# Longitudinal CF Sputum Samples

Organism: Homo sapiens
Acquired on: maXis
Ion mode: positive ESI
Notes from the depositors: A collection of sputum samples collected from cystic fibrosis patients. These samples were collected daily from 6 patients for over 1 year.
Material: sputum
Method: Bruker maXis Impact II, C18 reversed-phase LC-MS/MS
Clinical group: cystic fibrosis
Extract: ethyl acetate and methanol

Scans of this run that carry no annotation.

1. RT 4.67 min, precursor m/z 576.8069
86.091 ... 15, 120.078 ... 100, 121.080 ... 11, 129.101 ... 8, 159.091 ... 9, 219.149 ... 60, 220.152 ... 11, 230.076 ... 20, 247.144 ... 10, 288.206 ... 7, 343.161 ... 10, 417.249 ... 8, 564.314 ... 25, 565.312 ... 7

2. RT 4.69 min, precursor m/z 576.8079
84.077 ... 13, 86.093 ... 16, 120.077 ... 100, 129.100 ... 18, 159.091 ... 21, 186.122 ... 10, 217.135 ... 13, 219.152 ... 26, 230.077 ... 17, 245.126 ... 8, 247.141 ... 7, 329.146 ... 8, 343.165 ... 7, 564.314 ... 17

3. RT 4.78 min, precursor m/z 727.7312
86.091 ... 25, 120.077 ... 27, 136.076 ... 20, 173.055 ... 11, 187.143 ... 100, 188.149 ... 13, 215.142 ... 15, 229.154 ... 8, 230.084 ... 12, 262.118 ... 8, 265.123 ... 9, 330.159 ... 8, 349.151 ... 21, 377.145 ... 12

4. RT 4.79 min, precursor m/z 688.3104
104.049 ... 20, 120.076 ... 9, 129.065 ... 9, 132.077 ... 10, 159.090 ... 100, 160.091 ... 11, 212.100 ... 11, 240.099 ... 31, 290.135 ... 13, 301.155 ... 34, 318.180 ... 26, 371.139 ... 19, 529.222 ... 13, 557.219 ... 13

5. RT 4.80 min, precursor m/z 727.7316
86.092 ... 28, 101.067 ... 7, 120.078 ... 32, 136.073 ... 16, 187.143 ... 100, 188.147 ... 12, 215.139 ... 15, 230.077 ... 23, 262.118 ... 8, 265.118 ... 8, 293.114 ... 10, 349.151 ... 15, 377.147 ... 17, 389.221 ... 8

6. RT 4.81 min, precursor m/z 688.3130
86.093 ... 10, 104.048 ... 29, 120.079 ... 9, 130.065 ... 8, 159.090 ... 100, 187.085 ... 8, 240.095 ... 34, 290.132 ... 11, 301.155 ... 31, 302.160 ... 9, 318.124 ... 7, 318.181 ... 15, 371.139 ... 10, 557.220 ... 13

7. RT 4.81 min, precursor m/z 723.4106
86.092 ... 40, 101.067 ... 11, 120.078 ... 30, 129.099 ... 11, 136.073 ... 13, 187.143 ... 100, 215.139 ... 17, 229.155 ... 9, 230.077 ... 15, 262.119 ... 10, 316.151 ... 12, 349.153 ... 18, 377.149 ... 17, 523.326 ... 9

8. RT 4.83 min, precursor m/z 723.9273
86.092 ... 100, 120.077 ... 64, 129.099 ... 22, 136.074 ... 20, 187.143 ... 79, 203.067 ... 20, 212.102 ... 27, 229.155 ... 38, 308.198 ... 21, 316.155 ... 42, 349.149 ... 24, 425.772 ... 20, 523.324 ... 37, 622.391 ... 20

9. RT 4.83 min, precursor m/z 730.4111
86.092 ... 27, 120.078 ... 35, 129.099 ... 13, 136.074 ... 12, 173.052 ... 11, 187.143 ... 100, 212.103 ... 11, 215.140 ... 17, 229.128 ... 10, 230.077 ... 24, 233.133 ... 9, 330.163 ... 10, 349.147 ... 12, 377.147 ... 21

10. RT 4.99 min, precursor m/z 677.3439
86.092 ... 17, 120.078 ... 100, 157.058 ... 22, 174.085 ... 32, 202.081 ... 45, 207.111 ... 15, 219.150 ... 13, 230.080 ... 19, 271.177 ... 16, 288.203 ... 25, 329.152 ... 14, 331.143 ... 14, 349.152 ... 34, 564.313 ... 19

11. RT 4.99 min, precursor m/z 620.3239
86.092 ... 14, 120.076 ... 33, 207.112 ... 100, 208.113 ... 19, 219.149 ... 12, 235.108 ... 38, 329.142 ... 15, 393.969 ... 19, 475.987 ... 15, 477.984 ... 19, 540.010 ... 58, 541.015 ... 17, 558.016 ... 25, 564.317 ... 33

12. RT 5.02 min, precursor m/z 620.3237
70.061 ... 16, 86.093 ... 34, 120.077 ... 44, 197.076 ... 16, 207.113 ... 100, 235.106 ... 19, 331.944 ... 19, 353.956 ... 16, 393.974 ... 33, 415.973 ... 22, 455.989 ... 21, 477.989 ... 22, 540.009 ... 69, 558.002 ... 25

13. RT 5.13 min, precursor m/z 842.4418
86.094 ... 16, 120.078 ... 78, 129.100 ... 12, 165.100 ... 39, 248.139 ... 12, 259.109 ... 24, 276.135 ... 100, 277.136 ... 21, 279.171 ... 8, 370.175 ... 11, 389.222 ... 18, 390.223 ... 7, 498.264 ... 8, 613.296 ... 10

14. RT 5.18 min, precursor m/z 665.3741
70.059 ... 8, 86.092 ... 58, 120.078 ... 12, 130.085 ... 9, 136.074 ... 22, 141.098 ... 7, 147.110 ... 11, 169.097 ... 22, 173.127 ... 100, 174.129 ... 10, 201.124 ... 20, 260.198 ... 17, 428.286 ... 17, 591.351 ... 7

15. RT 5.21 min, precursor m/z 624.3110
72.076 ... 4, 86.094 ... 6, 110.065 ... 4, 120.077 ... 5, 247.114 ... 15, 393.968 ... 4, 413.976 ... 5, 414.178 ... 6, 475.981 ... 8, 477.985 ... 8, 529.202 ... 6, 540.002 ... 18, 558.021 ... 8, 622.031 ... 100

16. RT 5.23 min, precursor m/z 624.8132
86.092 ... 7, 193.085 ... 3, 209.080 ... 4, 247.111 ... 4, 331.950 ... 3, 339.138 ... 4, 415.979 ... 3, 455.986 ... 4, 475.995 ... 3, 477.988 ... 10, 540.007 ... 16, 558.013 ... 7, 622.029 ... 100, 623.033 ... 15

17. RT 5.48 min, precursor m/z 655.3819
86.092 ... 28, 104.048 ... 27, 167.079 ... 14, 200.138 ... 24, 201.067 ... 17, 212.102 ... 58, 218.094 ... 14, 228.136 ... 12, 246.091 ... 100, 280.165 ... 24, 325.187 ... 27, 359.175 ... 66, 442.268 ... 29, 472.257 ... 14

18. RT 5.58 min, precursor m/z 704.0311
72.076 ... 16, 86.093 ... 30, 120.079 ... 100, 157.059 ... 18, 174.086 ... 42, 184.070 ... 21, 202.081 ... 45, 207.115 ... 23, 219.151 ... 14, 230.077 ... 29, 235.105 ... 13, 349.152 ... 23, 517.307 ... 18, 522.299 ... 14

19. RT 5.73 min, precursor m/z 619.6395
331.955 ... 24, 393.970 ... 32, 415.971 ... 28, 455.992 ... 39, 476.004 ... 44, 476.974 ... 28, 477.987 ... 72, 540.011 ... 100, 558.033 ... 27

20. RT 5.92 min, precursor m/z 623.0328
123.039 ... 14, 267.119 ... 13, 290.930 ... 13, 393.975 ... 14, 413.974 ... 19, 415.983 ... 18, 475.989 ... 14, 477.988 ... 21, 540.008 ... 100, 558.016 ... 38, 623.035 ... 62

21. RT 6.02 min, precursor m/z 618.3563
86.092 ... 100, 101.067 ... 16, 120.078 ... 23, 185.163 ... 18, 217.097 ... 14, 234.120 ... 19, 258.109 ... 27, 261.161 ... 19, 390.172 ... 21, 405.180 ... 45, 475.993 ... 24, 477.980 ... 21, 519.222 ... 35, 540.009 ... 49

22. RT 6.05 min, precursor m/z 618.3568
86.091 ... 48, 120.082 ... 30, 132.098 ... 21, 136.071 ... 21, 258.107 ... 21, 311.148 ... 28, 393.973 ... 37, 405.178 ... 23, 455.981 ... 22, 475.986 ... 23, 477.988 ... 30, 540.008 ... 100, 558.013 ... 56

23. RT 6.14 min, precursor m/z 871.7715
86.093 ... 30, 104.048 ... 23, 120.077 ... 19, 127.084 ... 44, 143.116 ... 39, 175.088 ... 53, 203.084 ... 45, 260.107 ... 100, 261.107 ... 14, 333.121 ... 15, 345.195 ... 40, 373.193 ... 23, 716.904 ... 20, 831.935 ... 12

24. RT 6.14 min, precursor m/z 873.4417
86.092 ... 36, 104.049 ... 18, 127.084 ... 31, 143.116 ... 31, 175.088 ... 42, 203.085 ... 43, 207.112 ... 10, 260.106 ... 100, 261.109 ... 12, 333.124 ... 14, 345.195 ... 43, 373.191 ... 26, 716.897 ... 17, 717.403 ... 13

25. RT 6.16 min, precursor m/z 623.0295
120.074 ... 17, 136.039 ... 18, 181.087 ... 16, 223.095 ... 19, 267.944 ... 27, 269.938 ... 16, 393.972 ... 23, 455.992 ... 24, 475.997 ... 30, 477.997 ... 70, 540.011 ... 88, 558.012 ... 37, 623.025 ... 100

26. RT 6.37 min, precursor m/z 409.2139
123.040 ... 4, 164.106 ... 20, 172.038 ... 100, 173.043 ... 7, 179.067 ... 4, 190.048 ... 36, 191.050 ... 5, 281.095 ... 6, 335.141 ... 26, 353.146 ... 19, 407.242 ... 4

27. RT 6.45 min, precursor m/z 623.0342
136.075 ... 20, 181.082 ... 20, 381.191 ... 18, 393.973 ... 20, 455.998 ... 21, 475.996 ... 39, 477.989 ... 84, 540.006 ... 100, 558.014 ... 43, 623.031 ... 90

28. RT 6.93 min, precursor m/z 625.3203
123.039 ... 4, 137.054 ... 6, 139.006 ... 7, 193.085 ... 5, 209.094 ... 6, 317.176 ... 5, 351.963 ... 5, 413.979 ... 6, 476.002 ... 6, 477.994 ... 7, 540.007 ... 24, 558.014 ... 7, 622.029 ... 100, 623.039 ... 31

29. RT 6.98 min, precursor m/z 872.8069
84.041 ... 12, 86.094 ... 20, 101.068 ... 43, 120.078 ... 20, 129.099 ... 15, 187.143 ... 100, 215.137 ... 32, 230.150 ... 14, 284.123 ... 30, 343.201 ... 20, 419.193 ... 17, 447.188 ... 28, 560.271 ... 12, 722.398 ... 11

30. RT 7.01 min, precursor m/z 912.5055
86.092 ... 64, 136.072 ... 41, 201.082 ... 17, 215.138 ... 27, 243.133 ... 100, 249.159 ... 45, 261.147 ... 24, 277.154 ... 32, 302.140 ... 17, 348.192 ... 39, 355.234 ... 16, 415.225 ... 15, 419.232 ... 32, 518.299 ... 29
